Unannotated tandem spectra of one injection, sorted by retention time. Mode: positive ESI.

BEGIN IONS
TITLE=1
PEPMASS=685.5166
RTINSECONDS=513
115.073 53
117.091 111
127.147 129
135.083 38
149.096 68
157.120 51
163.111 46
175.134 83
176.115 49
193.119 38
228.124 35
233.175 49
251.166 46
252.168 38
259.207 38
261.221 999
262.229 114
301.257 31
303.266 58
309.210 172
319.262 628
320.265 189
377.306 110
378.312 47
453.353 33
551.520 43
685.525 271
END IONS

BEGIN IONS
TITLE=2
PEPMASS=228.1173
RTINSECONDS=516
95.084 122
145.931 110
186.825 71
191.174 103
228.121 999
END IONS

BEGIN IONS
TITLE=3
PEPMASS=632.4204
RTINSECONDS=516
103.079 41
158.961 40
175.126 65
198.025 55
213.104 35
213.221 108
233.172 34
271.258 42
291.233 62
325.295 49
331.244 60
345.754 38
372.112 46
426.902 48
430.292 31
436.788 33
463.009 31
463.970 31
503.318 51
513.385 30
534.997 32
540.898 39
545.383 63
625.598 39
629.950 99
630.346 34
630.448 38
630.916 60
632.427 999
END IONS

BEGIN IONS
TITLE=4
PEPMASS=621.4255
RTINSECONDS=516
81.033 564
99.082 678
105.080 368
117.092 564
140.083 317
157.129 811
158.122 353
158.146 353
164.963 317
191.126 400
206.137 999
210.075 376
215.164 666
217.164 298
228.120 462
233.176 345
235.161 306
236.160 286
248.912 302
264.179 619
273.218 431
295.196 333
313.200 607
347.300 278
362.231 380
395.959 408
429.293 368
445.302 341
455.980 310
467.382 329
487.321 408
519.293 403
548.369 286
589.411 298
619.430 403
619.455 403
END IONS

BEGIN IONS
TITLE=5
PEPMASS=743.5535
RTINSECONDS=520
88.051 70
115.075 115
117.091 52
127.167 76
140.156 55
149.095 55
158.129 53
163.115 59
175.133 110
176.135 61
228.114 94
231.158 63
233.182 60
261.221 999
262.223 279
284.034 61
291.228 59
309.205 140
317.271 50
319.263 714
320.266 207
337.278 70
349.255 57
359.294 52
361.308 99
368.119 55
377.302 225
435.348 51
470.774 54
486.921 70
494.395 56
505.410 50
521.357 52
555.605 65
737.497 50
743.562 314
END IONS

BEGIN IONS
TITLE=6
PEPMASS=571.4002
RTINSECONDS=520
81.029 234
98.987 304
103.080 162
115.111 999
117.093 226
171.174 175
173.135 151
173.153 277
173.172 205
175.134 735
194.125 253
214.159 267
228.118 517
231.190 167
232.196 218
249.166 175
256.944 151
271.268 170
289.230 205
347.264 415
347.293 178
374.801 189
424.740 170
447.253 159
475.352 310
495.333 172
499.179 215
537.006 186
546.381 167
568.563 207
569.295 148
569.613 213
END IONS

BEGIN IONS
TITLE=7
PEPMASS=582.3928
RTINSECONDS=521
145.121 25
157.124 24
169.197 27
173.152 56
174.152 29
175.135 22
191.128 26
193.144 36
198.233 32
198.863 24
258.886 20
271.091 31
272.202 22
272.696 54
291.231 19
311.295 21
327.391 37
341.365 23
351.043 21
369.269 32
477.262 22
522.038 19
535.505 22
539.402 19
542.490 19
545.323 18
579.655 41
579.912 19
580.451 23
580.579 18
580.654 33
582.400 999
END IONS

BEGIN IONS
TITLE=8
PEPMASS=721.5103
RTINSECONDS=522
196.991 45
199.089 28
200.110 73
218.144 48
228.116 88
259.112 44
293.306 34
311.293 30
317.273 42
337.276 47
343.218 50
415.254 25
433.278 39
449.879 28
477.728 42
487.311 32
501.921 29
514.793 25
542.864 40
551.050 45
634.896 30
635.422 51
661.953 47
663.781 46
668.127 41
677.440 34
678.470 47
693.938 44
701.534 43
716.615 35
717.537 37
718.547 66
719.479 33
719.852 42
719.952 64
721.515 999
END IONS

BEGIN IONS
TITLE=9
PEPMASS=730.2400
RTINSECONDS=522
174.120 146
184.074 180
228.123 257
245.189 140
271.265 191
275.899 153
287.256 166
325.032 142
342.005 97
346.031 124
350.027 133
354.813 126
371.040 92
371.094 144
395.148 191
406.299 160
432.086 164
438.774 54
445.140 144
523.388 151
524.118 158
543.371 171
551.706 83
577.313 79
600.875 151
608.399 50
611.404 137
611.902 108
687.440 153
706.181 106
728.392 144
728.487 999
730.242 419
END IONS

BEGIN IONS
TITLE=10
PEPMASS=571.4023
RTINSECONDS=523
81.031 224
99.078 207
101.093 182
115.110 999
135.097 140
157.126 291
173.152 737
173.199 168
173.221 170
174.155 226
185.141 230
195.064 193
214.160 157
214.172 174
228.138 189
231.196 612
249.194 149
272.198 168
289.246 251
298.753 207
301.228 151
342.764 132
347.276 260
367.236 159
368.023 134
369.274 258
386.176 153
387.262 126
388.268 191
397.300 174
428.303 209
429.288 191
445.293 218
451.797 124
568.384 159
569.446 134
END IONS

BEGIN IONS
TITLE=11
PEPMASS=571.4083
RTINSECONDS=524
81.064 310
89.059 250
99.120 282
115.108 289
173.154 999
174.158 357
183.872 296
185.134 289
214.152 471
228.123 457
231.196 410
233.173 442
234.179 232
244.160 318
249.210 221
254.261 335
259.199 196
272.195 243
274.263 332
288.117 218
301.271 303
331.219 203
354.940 235
369.037 307
371.245 285
427.297 275
428.309 193
429.281 432
477.273 260
503.360 418
523.915 335
537.867 257
545.383 296
560.378 243
562.389 264
569.422 196
END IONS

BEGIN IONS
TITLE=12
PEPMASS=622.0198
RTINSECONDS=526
87.081 573
131.111 754
141.076 464
190.906 400
191.955 271
196.960 606
212.919 271
224.957 438
227.926 496
228.125 999
231.083 374
245.146 735
248.959 528
260.096 567
281.913 419
287.947 355
292.925 380
345.297 496
352.944 226
370.954 245
387.265 483
407.301 445
413.983 322
415.234 258
415.976 561
425.313 329
449.311 374
470.472 490
476.319 535
481.348 309
544.185 425
558.005 341
565.628 329
603.411 251
619.465 226
620.392 367
END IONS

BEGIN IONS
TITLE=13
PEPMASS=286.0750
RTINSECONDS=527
117.089 206
168.042 154
192.878 132
203.179 147
215.896 318
228.118 999
229.127 269
243.887 264
256.919 164
263.885 176
269.184 159
279.896 152
284.123 233
284.296 201
284.333 595
END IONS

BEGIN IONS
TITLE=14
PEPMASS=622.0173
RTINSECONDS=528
213.990 358
227.985 308
228.121 999
239.145 290
242.906 314
248.982 308
255.266 136
257.140 623
273.947 635
282.288 697
288.978 469
310.180 351
311.305 327
311.946 308
322.024 345
343.120 567
346.226 401
368.272 881
373.970 333
413.980 561
416.945 555
428.949 536
473.993 493
477.996 247
538.374 432
539.999 709
561.536 395
572.389 444
604.551 358
619.400 438
619.450 327
619.607 463
620.449 450
END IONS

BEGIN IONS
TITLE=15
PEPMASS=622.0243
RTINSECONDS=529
81.033 150
85.093 98
97.100 146
98.987 73
111.117 90
197.082 98
226.958 74
228.090 75
228.116 79
249.170 108
250.976 75
264.266 98
269.937 60
274.924 81
278.226 131
289.105 69
312.931 60
334.951 79
342.230 101
345.184 81
352.943 124
371.972 69
434.963 73
474.088 66
475.991 66
536.542 96
541.008 83
543.396 65
555.694 65
557.408 69
603.407 64
618.436 90
619.406 65
619.497 74
620.458 107
622.028 999
END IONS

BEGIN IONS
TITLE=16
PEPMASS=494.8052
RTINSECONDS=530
201.805 89
226.129 124
228.126 999
229.135 199
246.807 224
256.797 94
274.796 172
318.795 180
325.809 154
326.836 175
363.791 221
365.754 186
453.781 175
476.389 70
489.806 819
489.880 218
493.172 202
493.253 175
END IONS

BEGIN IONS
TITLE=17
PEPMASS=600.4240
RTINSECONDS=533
81.037 403
98.982 455
115.111 829
116.112 366
117.092 896
162.016 244
173.157 999
174.157 366
179.006 337
204.164 363
214.158 292
214.981 285
215.142 418
228.125 866
231.190 599
232.205 248
233.151 252
233.176 481
252.183 389
272.201 233
272.701 322
273.264 389
286.815 300
289.236 281
311.216 492
347.270 629
348.281 370
423.329 307
427.316 470
429.278 307
430.267 477
434.972 240
501.332 326
556.460 274
561.416 226
597.441 222
END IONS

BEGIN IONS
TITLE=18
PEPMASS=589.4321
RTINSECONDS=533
87.080 167
99.083 284
101.111 304
115.071 212
115.111 486
116.110 227
117.089 750
157.124 214
162.063 177
173.158 309
175.134 351
176.150 145
191.171 212
198.995 140
206.137 311
207.041 159
207.139 197
227.111 130
228.126 311
231.104 202
231.206 281
233.157 179
233.177 401
279.172 187
285.275 189
291.215 433
317.153 199
342.266 172
343.127 125
349.267 316
387.725 212
441.326 157
524.387 159
552.978 130
587.469 130
587.552 999
END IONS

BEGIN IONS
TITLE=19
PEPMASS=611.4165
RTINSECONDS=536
117.093 999
222.078 504
226.103 543
228.109 669
228.125 814
231.190 204
234.184 368
243.181 766
282.282 679
307.205 601
310.328 640
331.211 194
357.013 320
367.234 553
384.923 717
419.269 650
433.248 330
485.337 359
489.955 553
495.166 553
550.636 281
551.633 349
566.571 339
601.446 766
END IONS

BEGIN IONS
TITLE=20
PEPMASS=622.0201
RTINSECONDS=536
117.095 548
119.078 337
175.132 674
176.907 325
192.127 500
201.040 674
206.895 433
211.129 355
215.147 518
228.121 710
245.935 379
275.116 397
288.939 409
290.923 373
301.286 337
311.950 349
316.949 337
319.307 433
319.794 403
327.956 343
331.963 999
387.244 421
413.965 409
445.138 355
445.281 325
456.965 307
457.126 403
457.866 373
475.142 289
485.967 313
504.739 325
549.710 433
558.002 476
618.935 379
619.411 837
620.411 373
END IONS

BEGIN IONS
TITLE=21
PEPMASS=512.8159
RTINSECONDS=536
124.090 262
125.130 197
206.141 203
225.881 179
228.118 999
229.125 170
231.158 280
238.985 131
245.793 239
271.093 218
291.821 176
292.266 262
300.791 173
307.148 125
334.763 83
464.961 101
509.514 128
509.815 137
510.556 292
END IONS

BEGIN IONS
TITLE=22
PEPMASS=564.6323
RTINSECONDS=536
89.062 431
111.118 267
113.010 144
133.086 83
190.894 177
194.135 177
228.123 935
229.139 160
237.112 204
239.887 184
254.822 247
281.287 197
282.270 214
282.296 277
299.299 261
299.358 83
300.302 124
310.307 999
311.310 147
312.825 154
328.331 241
329.826 237
339.970 250
348.844 170
371.232 297
389.832 127
399.164 281
498.860 83
517.333 160
547.212 277
561.409 374
561.552 408
561.891 140
562.405 271
562.502 190
562.539 388
END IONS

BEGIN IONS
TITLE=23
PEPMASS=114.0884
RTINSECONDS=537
85.040 86
114.091 999
END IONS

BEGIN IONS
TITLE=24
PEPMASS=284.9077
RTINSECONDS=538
124.081 87
186.092 344
190.103 413
193.093 339
204.847 339
215.880 179
223.087 142
227.159 403
228.119 999
230.868 257
233.906 293
238.099 307
242.923 229
243.885 779
261.890 362
263.893 266
266.247 270
271.222 289
283.155 243
END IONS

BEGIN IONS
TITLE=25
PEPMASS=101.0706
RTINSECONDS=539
100.095 32
100.110 221
101.070 999
101.107 167
END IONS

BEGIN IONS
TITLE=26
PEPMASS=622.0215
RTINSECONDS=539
115.075 122
117.089 131
141.088 135
142.166 170
222.020 117
227.921 145
228.117 373
230.057 31
239.150 124
244.170 200
250.032 147
251.901 101
297.925 77
310.931 110
312.240 117
331.188 101
365.282 91
387.269 19
418.006 72
477.991 65
497.987 136
557.389 96
558.018 93
558.052 122
569.822 154
572.946 84
573.296 68
617.255 35
618.926 82
619.567 126
620.475 98
622.030 999
END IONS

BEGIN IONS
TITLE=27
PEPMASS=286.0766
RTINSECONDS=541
111.117 126
126.141 170
188.119 113
204.864 187
215.889 138
215.996 113
216.128 177
222.864 109
228.125 999
231.793 55
231.867 32
234.901 222
238.887 173
243.886 115
244.882 113
245.874 77
261.896 173
263.894 326
271.127 141
275.719 38
END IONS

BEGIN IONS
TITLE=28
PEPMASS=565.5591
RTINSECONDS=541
85.098 453
169.098 238
209.120 312
227.876 193
228.118 839
233.199 264
255.269 501
265.008 100
282.274 494
283.247 178
283.285 253
307.236 182
309.319 223
310.309 591
311.316 661
327.315 204
328.356 182
346.969 149
362.792 223
371.351 212
431.031 212
431.967 182
460.976 230
474.090 215
490.894 204
503.247 208
562.402 193
563.515 212
565.567 999
END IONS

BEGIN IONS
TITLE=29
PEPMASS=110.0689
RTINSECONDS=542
109.078 431
110.072 999
END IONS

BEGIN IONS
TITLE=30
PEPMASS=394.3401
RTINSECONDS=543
126.068 341
226.187 174
228.127 999
250.146 159
251.171 204
252.175 386
287.933 257
292.229 208
322.248 753
323.257 341
END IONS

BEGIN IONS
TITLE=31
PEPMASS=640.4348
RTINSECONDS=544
81.031 446
115.114 852
159.136 426
173.161 892
174.155 833
224.093 451
231.197 269
233.173 348
253.181 260
253.215 367
270.266 255
283.262 274
297.968 318
311.218 323
311.306 348
314.199 333
347.269 333
347.290 309
443.304 348
447.282 328
448.251 411
451.904 318
452.891 357
471.752 284
501.340 348
504.363 284
549.325 357
553.275 411
561.364 294
578.444 304
581.530 500
621.413 255
637.966 313
638.455 999
END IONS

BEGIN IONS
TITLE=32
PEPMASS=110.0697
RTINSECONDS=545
99.504 76
110.070 999
END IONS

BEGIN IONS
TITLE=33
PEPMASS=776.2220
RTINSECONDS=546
115.074 66
178.057 67
223.063 435
224.065 95
225.046 134
266.996 303
281.054 489
282.056 105
283.046 178
285.013 202
297.079 233
299.063 381
300.068 74
324.988 92
340.035 71
341.019 314
355.071 883
356.069 175
357.069 168
358.063 81
359.027 461
360.020 89
361.024 115
371.099 999
372.099 500
373.081 239
415.035 74
429.092 237
430.090 161
445.124 536
446.121 99
503.114 185
505.117 69
741.206 72
742.194 129
776.229 156
END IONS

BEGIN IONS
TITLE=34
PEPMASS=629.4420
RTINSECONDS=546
115.112 108
167.042 113
173.154 999
177.148 153
197.112 169
231.196 176
243.176 155
245.890 128
256.121 237
289.241 184
297.076 100
308.944 92
311.216 110
330.241 151
341.991 125
357.003 141
371.108 125
371.200 123
387.238 122
389.240 84
393.299 164
405.320 82
429.268 195
431.077 161
445.108 143
485.339 89
510.351 95
531.189 90
536.819 108
543.391 87
547.380 131
561.412 77
609.014 87
627.446 115
END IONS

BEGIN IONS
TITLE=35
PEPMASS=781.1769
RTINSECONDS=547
117.958 53
169.032 52
225.065 53
228.118 75
283.056 53
285.008 68
291.013 58
299.068 176
301.058 54
322.310 54
326.982 70
342.022 71
355.065 72
356.069 77
358.073 54
359.042 65
371.099 120
373.093 172
375.085 58
417.019 55
431.068 51
433.087 68
445.109 63
446.125 92
447.121 172
447.188 47
448.121 61
503.098 80
504.120 54
505.091 92
556.984 62
570.853 70
740.993 82
741.040 77
742.658 46
781.182 999
END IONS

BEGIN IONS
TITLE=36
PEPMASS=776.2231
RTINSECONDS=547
101.062 172
137.107 156
223.071 273
224.064 207
255.203 132
267.002 286
268.005 339
281.054 768
284.025 134
285.012 149
298.059 161
298.084 137
299.064 341
301.061 180
303.022 132
329.989 128
341.021 497
344.976 180
355.069 902
355.136 156
356.096 200
357.067 284
359.029 306
360.030 224
371.101 999
372.108 262
373.102 128
429.081 213
430.082 192
445.121 396
503.102 194
506.106 150
520.140 141
684.429 137
694.018 134
719.484 205
END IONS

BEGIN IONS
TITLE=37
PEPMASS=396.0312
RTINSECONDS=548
130.062 374
153.130 483
228.120 999
228.149 185
229.111 416
253.819 80
264.858 130
282.070 315
300.974 361
336.079 294
339.015 134
357.138 218
361.237 264
361.274 50
END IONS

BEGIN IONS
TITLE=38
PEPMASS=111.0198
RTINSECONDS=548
97.950 443
111.022 999
END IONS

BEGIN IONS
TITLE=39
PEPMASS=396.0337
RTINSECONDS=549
189.013 187
195.097 231
228.123 999
228.235 42
229.126 129
233.895 97
287.962 137
370.110 87
370.980 126
393.422 34
394.344 271
END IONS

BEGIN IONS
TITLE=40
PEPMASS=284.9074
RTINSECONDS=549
115.964 167
126.028 178
188.118 139
196.951 141
202.868 113
205.089 246
206.952 204
215.886 187
228.120 999
230.872 260
232.878 266
233.882 150
233.909 184
240.232 170
242.131 226
242.934 184
243.884 620
259.905 113
261.896 323
262.894 130
263.904 192
279.910 125
281.907 351
283.117 147
283.157 204
END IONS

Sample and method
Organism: Homo sapiens
MS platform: maXis
Preparation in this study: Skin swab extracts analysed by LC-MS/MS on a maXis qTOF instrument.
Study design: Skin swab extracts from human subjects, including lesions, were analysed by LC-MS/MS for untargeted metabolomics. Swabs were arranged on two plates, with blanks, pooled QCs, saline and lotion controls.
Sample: material: skin swab extract
Data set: skin swabs
